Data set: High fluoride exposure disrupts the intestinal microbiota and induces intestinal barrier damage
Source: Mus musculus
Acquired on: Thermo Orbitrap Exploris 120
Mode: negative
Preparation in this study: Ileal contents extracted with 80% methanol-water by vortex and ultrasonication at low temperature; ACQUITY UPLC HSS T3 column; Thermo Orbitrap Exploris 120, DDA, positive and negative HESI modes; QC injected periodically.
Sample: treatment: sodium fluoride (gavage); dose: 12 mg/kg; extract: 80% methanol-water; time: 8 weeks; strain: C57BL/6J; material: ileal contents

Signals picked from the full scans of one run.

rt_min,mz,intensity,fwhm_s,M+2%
3.80,311.2221,5.5e5,3,-
3.80,407.1737,5.5e5,6,-
3.80,125.0681,4.0e5,2,-
3.80,523.2540,3.6e5,3,-
3.80,501.2326,3.4e5,1,-
3.81,383.1700,2.2e6,2,-
3.81,672.2866,1.0e6,3,-
3.81,690.3151,4.9e5,4,-
3.81,790.3573,3.8e5,2,-
3.81,711.2953,3.8e5,2,-
3.81,904.9356,2.3e6,2,-
3.81,75.3120,1.1e6,1,-
3.81,206.0817,1.1e6,2,-
3.81,927.9382,8.3e5,2,-
3.81,303.6059,8.0e5,13,-
3.81,535.1076,7.8e5,3,-
3.81,336.1478,7.7e5,3,-
3.81,663.3007,6.7e5,5,-
3.81,568.2552,6.1e5,3,-
3.81,75.1491,5.5e5,4,-
3.81,408.2050,5.2e5,3,-
3.81,75.3676,4.9e5,1,-
3.81,388.1786,4.4e5,4,-
3.81,942.9437,4.3e5,2,-
3.81,75.2563,1.7e6,2,-
3.81,482.2859,1.7e6,4,-
3.81,695.2898,1.1e6,2,-
3.81,215.0920,6.8e5,3,-
3.81,381.1907,6.4e5,2,-
3.81,351.2167,5.5e5,2,-
3.81,503.1180,4.3e5,2,-
3.82,654.2981,1.6e6,2,-
3.82,772.3833,8.0e5,2,-
3.82,431.0977,6.6e5,3,-
3.82,673.2885,5.0e5,3,-
3.82,299.0952,4.8e5,3,-
3.82,919.9401,5.3e5,3,-
3.82,418.2255,4.4e5,3,-
3.82,376.1422,4.0e5,7,-
3.83,334.1036,1.7e6,3,-
